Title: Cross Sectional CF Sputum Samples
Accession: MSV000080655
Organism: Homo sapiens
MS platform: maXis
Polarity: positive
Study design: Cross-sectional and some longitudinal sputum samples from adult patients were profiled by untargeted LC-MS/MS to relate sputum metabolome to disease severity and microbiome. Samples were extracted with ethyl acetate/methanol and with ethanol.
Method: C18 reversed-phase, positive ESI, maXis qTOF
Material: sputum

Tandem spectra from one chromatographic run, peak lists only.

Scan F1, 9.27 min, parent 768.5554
109.086 / 14 | 120.949 / 15 | 134.982 / 13 | 145.090 / 14 | 146.968 / 19 | 163.993 / 29 | 184.063 / 100 | 185.068 / 44 | 239.173 / 14 | 325.110 / 15 | 337.105 / 14 | 379.801 / 13 | 393.292 / 14 | 436.259 / 13 | 550.096 / 13 | 563.492 / 16 | 566.114 / 17 | 567.918 / 13 | 574.479 / 12 | 583.121 / 14 | 627.520 / 31 | 627.551 / 21

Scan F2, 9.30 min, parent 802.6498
71.975 / 11 | 167.837 / 9 | 184.062 / 100 | 194.989 / 10 | 195.089 / 10 | 226.941 / 12 | 305.923 / 11 | 310.874 / 12 | 321.243 / 11 | 368.878 / 10 | 369.198 / 9 | 474.034 / 10 | 504.364 / 9 | 512.176 / 11 | 605.553 / 15 | 645.528 / 10 | 661.541 / 10 | 727.554 / 9 | 744.489 / 9 | 798.649 / 15 | 800.644 / 12 | 800.752 / 10

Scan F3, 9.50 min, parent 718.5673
89.056 / 10 | 95.065 / 12 | 121.086 / 13 | 124.987 / 10 | 125.081 / 10 | 125.116 / 10 | 173.106 / 12 | 174.989 / 10 | 184.061 / 100 | 185.070 / 9 | 283.274 / 9 | 299.098 / 9 | 313.016 / 10 | 325.214 / 9 | 339.294 / 10 | 343.205 / 9 | 354.859 / 9 | 406.382 / 12 | 426.362 / 10 | 479.316 / 10 | 575.549 / 10 | 577.539 / 15

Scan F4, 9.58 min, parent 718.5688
121.086 / 11 | 124.985 / 11 | 131.015 / 11 | 184.064 / 100 | 184.112 / 16 | 190.073 / 11 | 198.852 / 12 | 233.011 / 15 | 265.161 / 19 | 294.117 / 12 | 303.938 / 12 | 311.877 / 12 | 324.988 / 11 | 337.262 / 11 | 364.386 / 11 | 364.876 / 11 | 415.315 / 10 | 472.369 / 12 | 511.236 / 12 | 556.896 / 12 | 579.607 / 15 | 681.549 / 10

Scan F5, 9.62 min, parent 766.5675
114.148 / 8 | 133.069 / 7 | 141.076 / 7 | 146.906 / 8 | 184.062 / 100 | 185.061 / 14 | 233.151 / 8 | 249.134 / 7 | 254.139 / 8 | 279.262 / 7 | 295.889 / 7 | 341.209 / 7 | 459.262 / 8 | 585.235 / 8 | 605.543 / 7 | 627.534 / 13 | 627.583 / 7 | 703.657 / 7 | 707.493 / 15 | 707.570 / 7 | 708.492 / 9 | 709.524 / 7

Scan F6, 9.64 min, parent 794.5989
116.840 / 9 | 183.835 / 9 | 183.999 / 13 | 184.060 / 100 | 186.082 / 10 | 198.962 / 12 | 265.239 / 13 | 266.243 / 9 | 323.127 / 10 | 336.802 / 9 | 340.289 / 10 | 441.265 / 10 | 457.232 / 11 | 534.688 / 9 | 605.546 / 16 | 606.508 / 10 | 606.557 / 25 | 607.544 / 17 | 725.544 / 10 | 732.504 / 10 | 733.526 / 9 | 735.526 / 10

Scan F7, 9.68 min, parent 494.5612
57.952 / 10 | 87.021 / 8 | 94.894 / 10 | 149.005 / 9 | 176.055 / 19 | 184.873 / 11 | 198.141 / 9 | 243.058 / 11 | 255.036 / 10 | 285.010 / 9 | 285.194 / 8 | 304.801 / 11 | 334.354 / 11 | 358.219 / 9 | 365.190 / 9 | 378.937 / 15 | 387.291 / 12 | 418.436 / 8 | 424.385 / 11 | 476.343 / 9 | 484.294 / 10 | 494.564 / 100

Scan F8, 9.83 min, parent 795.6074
104.090 / 7 | 108.067 / 8 | 154.997 / 8 | 160.020 / 8 | 163.995 / 6 | 184.061 / 100 | 184.096 / 6 | 185.062 / 20 | 205.059 / 8 | 284.812 / 7 | 434.342 / 8 | 475.368 / 8 | 529.881 / 7 | 605.529 / 8 | 606.553 / 8 | 607.549 / 8 | 669.515 / 8 | 734.522 / 8 | 737.124 / 8 | 737.558 / 7 | 793.623 / 7 | 795.597 / 11

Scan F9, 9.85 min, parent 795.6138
104.088 / 8 | 120.948 / 8 | 124.996 / 12 | 134.986 / 12 | 146.095 / 10 | 146.965 / 8 | 163.996 / 8 | 172.022 / 8 | 176.052 / 9 | 184.061 / 100 | 184.096 / 16 | 185.071 / 18 | 194.986 / 14 | 223.128 / 10 | 234.169 / 8 | 325.164 / 8 | 425.218 / 9 | 452.408 / 8 | 509.929 / 8 | 606.549 / 12 | 607.568 / 15 | 795.624 / 10

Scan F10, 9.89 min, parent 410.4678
85.082 / 5 | 96.965 / 6 | 97.049 / 6 | 99.023 / 7 | 140.050 / 4 | 186.215 / 8 | 187.220 / 4 | 211.073 / 4 | 214.247 / 6 | 218.923 / 5 | 230.131 / 4 | 233.932 / 4 | 243.282 / 6 | 244.947 / 5 | 256.926 / 3 | 271.151 / 6 | 299.112 / 7 | 304.153 / 5 | 326.301 / 4 | 350.250 / 4 | 357.843 / 5 | 410.468 / 100

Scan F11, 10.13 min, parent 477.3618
80.931 / 45 | 82.045 / 50 | 90.961 / 36 | 134.987 / 100 | 140.066 / 37 | 146.997 / 42 | 156.974 / 43 | 158.012 / 36 | 168.022 / 47 | 172.157 / 47 | 184.872 / 47 | 185.144 / 45 | 208.889 / 38 | 228.253 / 48 | 256.256 / 39 | 298.308 / 59 | 343.227 / 50 | 348.937 / 40 | 351.113 / 55 | 369.099 / 49 | 406.950 / 43 | 434.213 / 44

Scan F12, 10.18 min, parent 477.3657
90.964 / 30 | 102.078 / 40 | 107.052 / 37 | 132.856 / 44 | 150.999 / 34 | 161.063 / 42 | 162.038 / 33 | 176.054 / 43 | 195.959 / 40 | 218.032 / 39 | 218.902 / 30 | 228.221 / 63 | 250.872 / 49 | 256.255 / 100 | 257.257 / 35 | 278.132 / 35 | 284.288 / 46 | 326.333 / 32 | 327.253 / 37 | 335.202 / 35 | 443.299 / 31 | 465.353 / 40

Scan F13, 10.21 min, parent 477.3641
98.956 / 35 | 102.077 / 40 | 107.040 / 33 | 107.949 / 40 | 138.883 / 31 | 148.040 / 33 | 151.138 / 35 | 165.215 / 35 | 194.018 / 44 | 202.231 / 34 | 226.942 / 40 | 228.224 / 32 | 228.259 / 34 | 229.040 / 36 | 242.306 / 35 | 242.837 / 37 | 256.255 / 100 | 284.288 / 40 | 342.189 / 33 | 408.825 / 34 | 459.232 / 35 | 475.437 / 35

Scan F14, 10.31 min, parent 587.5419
110.043 / 8 | 111.026 / 11 | 119.058 / 9 | 134.986 / 8 | 140.083 / 10 | 158.953 / 14 | 162.035 / 9 | 176.053 / 13 | 177.059 / 9 | 203.130 / 8 | 215.797 / 11 | 216.926 / 9 | 233.017 / 8 | 242.838 / 8 | 290.029 / 9 | 295.888 / 8 | 300.081 / 9 | 380.858 / 9 | 449.114 / 11 | 514.950 / 9 | 524.990 / 8 | 587.543 / 100

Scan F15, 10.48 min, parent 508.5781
85.083 / 7 | 88.059 / 7 | 90.958 / 6 | 97.061 / 7 | 131.070 / 6 | 135.961 / 8 | 176.053 / 11 | 206.891 / 10 | 211.989 / 8 | 213.024 / 7 | 226.931 / 7 | 233.251 / 7 | 249.068 / 6 | 256.292 / 8 | 257.308 / 8 | 258.272 / 9 | 268.288 / 7 | 274.092 / 6 | 286.297 / 7 | 376.087 / 6 | 386.173 / 6 | 508.577 / 100

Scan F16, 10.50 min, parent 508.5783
82.925 / 9 | 116.068 / 8 | 152.027 / 12 | 171.142 / 8 | 173.022 / 8 | 210.879 / 10 | 254.275 / 8 | 256.254 / 11 | 256.291 / 16 | 270.308 / 10 | 271.308 / 8 | 272.111 / 10 | 284.283 / 17 | 313.062 / 10 | 323.024 / 9 | 323.942 / 8 | 353.027 / 9 | 353.801 / 9 | 396.057 / 9 | 492.969 / 9 | 505.294 / 9 | 508.577 / 100

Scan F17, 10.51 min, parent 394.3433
90.958 / 7 | 103.991 / 9 | 118.053 / 7 | 133.023 / 8 | 134.003 / 10 | 134.082 / 24 | 135.084 / 17 | 147.034 / 8 | 158.956 / 7 | 160.088 / 9 | 168.027 / 7 | 184.877 / 21 | 210.121 / 9 | 213.985 / 8 | 240.259 / 8 | 244.114 / 7 | 310.156 / 9 | 322.248 / 7 | 323.251 / 10 | 325.289 / 10 | 337.094 / 7 | 394.341 / 100

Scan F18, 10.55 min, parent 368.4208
88.061 / 12 | 107.948 / 14 | 109.051 / 15 | 112.093 / 12 | 116.062 / 12 | 124.075 / 10 | 175.026 / 12 | 200.144 / 12 | 203.052 / 14 | 214.116 / 11 | 237.105 / 11 | 271.161 / 10 | 282.275 / 12 | 298.961 / 13 | 312.179 / 13 | 324.307 / 10 | 324.333 / 11 | 326.215 / 12 | 330.194 / 10 | 343.069 / 10 | 352.385 / 11 | 368.421 / 100

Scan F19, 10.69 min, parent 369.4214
90.956 / 20 | 95.048 / 17 | 124.080 / 15 | 157.096 / 20 | 176.051 / 19 | 184.877 / 13 | 187.870 / 15 | 189.104 / 19 | 245.106 / 17 | 255.151 / 22 | 271.099 / 15 | 275.156 / 17 | 282.308 / 68 | 283.245 / 23 | 284.320 / 21 | 286.153 / 19 | 299.105 / 22 | 302.121 / 16 | 321.229 / 24 | 324.321 / 18 | 325.336 / 26 | 369.422 / 100

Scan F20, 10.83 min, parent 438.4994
90.958 / 11 | 103.991 / 14 | 107.036 / 9 | 134.004 / 10 | 135.995 / 12 | 151.995 / 13 | 153.061 / 14 | 165.077 / 13 | 176.054 / 9 | 184.876 / 10 | 184.966 / 11 | 186.214 / 13 | 199.880 / 10 | 203.105 / 11 | 214.237 / 10 | 233.015 / 10 | 234.056 / 9 | 242.271 / 10 | 269.118 / 10 | 371.168 / 12 | 409.405 / 12 | 438.501 / 100

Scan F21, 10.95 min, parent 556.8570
103.090 / 30 | 103.991 / 35 | 133.071 / 34 | 134.988 / 35 | 158.952 / 36 | 175.076 / 32 | 190.012 / 45 | 192.904 / 29 | 203.116 / 31 | 216.921 / 41 | 217.918 / 32 | 218.911 / 35 | 226.941 / 100 | 227.956 / 45 | 283.846 / 34 | 292.968 / 32 | 305.920 / 55 | 372.828 / 31 | 426.887 / 29 | 444.958 / 30 | 492.227 / 31 | 554.411 / 47

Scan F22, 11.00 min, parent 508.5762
103.987 / 25 | 107.947 / 15 | 111.026 / 14 | 131.070 / 15 | 132.973 / 13 | 134.992 / 12 | 138.898 / 13 | 147.000 / 16 | 162.979 / 15 | 176.062 / 13 | 193.081 / 13 | 216.068 / 16 | 217.039 / 13 | 254.054 / 14 | 254.275 / 13 | 256.261 / 27 | 278.129 / 14 | 305.160 / 15 | 349.202 / 13 | 461.025 / 13 | 506.341 / 15 | 508.576 / 100

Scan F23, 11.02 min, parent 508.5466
151.004 / 55 | 162.039 / 63 | 170.949 / 52 | 176.051 / 100 | 186.880 / 57 | 189.008 / 78 | 216.912 / 71 | 228.175 / 55 | 254.243 / 53 | 256.255 / 71 | 264.986 / 50 | 268.291 / 60 | 270.310 / 52 | 284.287 / 54 | 301.962 / 54 | 324.315 / 51 | 343.198 / 55 | 364.211 / 54 | 373.220 / 52 | 424.190 / 56 | 464.521 / 57 | 506.273 / 52

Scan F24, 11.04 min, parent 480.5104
113.114 / 14 | 128.058 / 17 | 134.985 / 18 | 158.955 / 13 | 161.999 / 17 | 187.021 / 13 | 206.882 / 14 | 216.911 / 48 | 226.948 / 26 | 230.970 / 13 | 256.253 / 13 | 263.151 / 16 | 281.030 / 14 | 291.181 / 16 | 339.107 / 15 | 339.202 / 15 | 339.411 / 13 | 402.695 / 14 | 464.508 / 17 | 477.898 / 18 | 478.495 / 13 | 480.512 / 100

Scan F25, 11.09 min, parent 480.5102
90.962 / 13 | 104.993 / 14 | 132.087 / 12 | 176.053 / 9 | 216.916 / 10 | 234.114 / 9 | 243.235 / 13 | 258.096 / 10 | 259.267 / 10 | 279.151 / 9 | 281.297 / 15 | 299.299 / 10 | 327.329 / 10 | 337.097 / 9 | 338.103 / 9 | 366.792 / 9 | 415.266 / 9 | 425.189 / 10 | 464.530 / 9 | 466.374 / 9 | 478.224 / 10 | 480.512 / 100

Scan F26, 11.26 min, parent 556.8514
90.961 / 82 | 120.968 / 70 | 124.071 / 77 | 134.982 / 70 | 148.917 / 70 | 158.951 / 81 | 162.041 / 70 | 168.068 / 73 | 176.054 / 78 | 216.913 / 72 | 226.940 / 88 | 229.995 / 88 | 233.030 / 76 | 233.868 / 73 | 242.270 / 100 | 275.007 / 82 | 282.268 / 82 | 285.840 / 89 | 298.284 / 74 | 307.190 / 76 | 317.031 / 80 | 337.082 / 74

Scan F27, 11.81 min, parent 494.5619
106.048 / 9 | 115.059 / 8 | 125.083 / 7 | 134.988 / 11 | 146.999 / 8 | 162.978 / 8 | 184.886 / 7 | 190.012 / 7 | 201.081 / 9 | 212.185 / 10 | 244.129 / 8 | 251.032 / 9 | 253.134 / 9 | 270.313 / 9 | 311.181 / 7 | 363.198 / 9 | 386.191 / 7 | 441.212 / 9 | 450.083 / 8 | 478.584 / 7 | 487.760 / 8 | 494.559 / 100

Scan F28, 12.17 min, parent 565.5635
87.021 / 15 | 131.056 / 15 | 140.962 / 13 | 175.937 / 12 | 206.882 / 16 | 216.914 / 22 | 226.941 / 100 | 252.961 / 14 | 264.845 / 13 | 281.284 / 14 | 286.907 / 13 | 294.932 / 14 | 301.293 / 13 | 323.943 / 13 | 327.336 / 17 | 332.881 / 14 | 382.845 / 20 | 389.898 / 14 | 404.945 / 14 | 429.975 / 15 | 447.033 / 13 | 480.976 / 13

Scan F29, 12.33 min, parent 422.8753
80.928 / 42 | 82.924 / 33 | 90.963 / 35 | 107.949 / 31 | 133.075 / 46 | 146.968 / 31 | 147.103 / 35 | 150.998 / 52 | 158.948 / 100 | 184.965 / 31 | 208.879 / 45 | 223.080 / 41 | 226.938 / 35 | 251.054 / 38 | 252.871 / 43 | 253.922 / 32 | 256.246 / 40 | 316.145 / 47 | 350.159 / 41 | 403.172 / 35 | 405.170 / 32 | 420.400 / 37

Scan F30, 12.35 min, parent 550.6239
119.986 / 13 | 125.065 / 9 | 134.986 / 10 | 147.019 / 10 | 162.986 / 15 | 172.100 / 11 | 176.052 / 17 | 216.908 / 12 | 226.941 / 8 | 233.013 / 9 | 236.064 / 8 | 255.048 / 9 | 289.879 / 12 | 289.978 / 10 | 309.151 / 13 | 315.965 / 10 | 492.557 / 11 | 504.206 / 9 | 508.542 / 22 | 508.953 / 9 | 510.536 / 8 | 550.622 / 100

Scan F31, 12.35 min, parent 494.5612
86.086 / 14 | 104.001 / 11 | 147.002 / 14 | 162.039 / 14 | 167.000 / 15 | 171.951 / 13 | 190.048 / 11 | 226.948 / 14 | 229.133 / 14 | 242.293 / 13 | 268.130 / 13 | 269.261 / 13 | 275.020 / 18 | 294.330 / 12 | 309.126 / 13 | 340.712 / 14 | 343.215 / 12 | 363.315 / 12 | 392.357 / 12 | 413.197 / 11 | 491.314 / 13 | 494.560 / 100

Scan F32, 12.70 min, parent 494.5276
90.958 / 5 | 112.089 / 5 | 116.092 / 5 | 134.140 / 5 | 136.042 / 5 | 147.005 / 5 | 162.989 / 8 | 172.978 / 6 | 176.093 / 5 | 177.036 / 5 | 225.000 / 5 | 231.218 / 5 | 242.242 / 9 | 258.243 / 5 | 260.228 / 6 | 270.271 / 20 | 270.313 / 5 | 271.269 / 5 | 298.312 / 5 | 371.804 / 5 | 452.019 / 5 | 494.530 / 100

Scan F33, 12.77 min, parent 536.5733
85.081 / 12 | 144.000 / 13 | 147.003 / 14 | 168.881 / 13 | 175.020 / 12 | 218.893 / 11 | 232.941 / 17 | 245.152 / 12 | 262.916 / 13 | 264.263 / 13 | 268.297 / 11 | 273.908 / 14 | 281.286 / 19 | 281.310 / 12 | 282.273 / 63 | 283.273 / 19 | 283.305 / 11 | 284.285 / 12 | 284.839 / 12 | 352.004 / 13 | 534.941 / 12 | 536.568 / 100

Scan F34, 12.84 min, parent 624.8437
106.956 / 14 | 107.048 / 15 | 111.101 / 16 | 161.096 / 16 | 175.031 / 16 | 176.055 / 23 | 189.024 / 17 | 216.913 / 26 | 217.929 / 15 | 226.944 / 100 | 230.049 / 18 | 233.217 / 16 | 236.223 / 16 | 282.307 / 31 | 282.345 / 19 | 295.895 / 16 | 296.884 / 15 | 299.002 / 16 | 310.295 / 17 | 342.774 / 19 | 392.980 / 15 | 394.408 / 24

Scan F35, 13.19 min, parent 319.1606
107.050 / 14 | 123.037 / 14 | 126.038 / 13 | 132.043 / 14 | 161.080 / 13 | 177.099 / 12 | 212.092 / 16 | 213.099 / 47 | 214.105 / 25 | 214.142 / 15 | 220.083 / 15 | 235.079 / 13 | 237.103 / 31 | 238.106 / 15 | 252.120 / 19 | 261.206 / 13 | 263.109 / 16 | 278.132 / 22 | 288.113 / 13 | 303.127 / 22 | 317.141 / 13 | 319.159 / 100

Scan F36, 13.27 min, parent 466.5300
102.057 / 9 | 124.073 / 8 | 156.934 / 6 | 158.948 / 6 | 174.981 / 5 | 179.062 / 8 | 184.879 / 6 | 198.068 / 6 | 233.211 / 4 | 237.205 / 6 | 251.111 / 5 | 265.067 / 6 | 266.895 / 6 | 268.792 / 5 | 283.020 / 7 | 303.979 / 5 | 306.828 / 6 | 343.175 / 5 | 372.698 / 6 | 381.092 / 6 | 450.207 / 12 | 466.531 / 100

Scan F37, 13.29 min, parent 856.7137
104.090 / 12 | 168.920 / 11 | 184.061 / 100 | 185.060 / 9 | 225.006 / 11 | 226.941 / 27 | 244.915 / 11 | 285.984 / 9 | 320.862 / 11 | 385.271 / 10 | 406.979 / 9 | 444.870 / 11 | 514.852 / 9 | 517.770 / 10 | 579.564 / 12 | 610.813 / 11 | 612.042 / 11 | 672.584 / 10 | 731.516 / 9 | 793.612 / 9 | 854.688 / 16 | 856.710 / 13

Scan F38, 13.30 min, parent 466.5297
137.017 / 14 | 140.050 / 13 | 146.090 / 15 | 164.105 / 9 | 188.995 / 10 | 205.008 / 9 | 214.240 / 12 | 221.096 / 9 | 226.209 / 14 | 242.278 / 11 | 271.310 / 13 | 276.820 / 8 | 306.978 / 10 | 314.036 / 9 | 332.858 / 13 | 337.101 / 16 | 382.984 / 9 | 387.056 / 10 | 406.149 / 9 | 424.103 / 8 | 428.137 / 10 | 466.533 / 100

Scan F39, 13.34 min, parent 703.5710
86.075 / 10 | 94.923 / 13 | 104.086 / 13 | 127.119 / 11 | 158.956 / 9 | 183.967 / 12 | 184.062 / 100 | 184.090 / 13 | 227.200 / 15 | 236.976 / 12 | 248.237 / 15 | 252.926 / 13 | 267.998 / 10 | 310.317 / 11 | 406.763 / 13 | 407.826 / 11 | 552.681 / 10 | 566.913 / 11 | 606.552 / 13 | 620.967 / 10 | 630.629 / 12 | 644.629 / 13
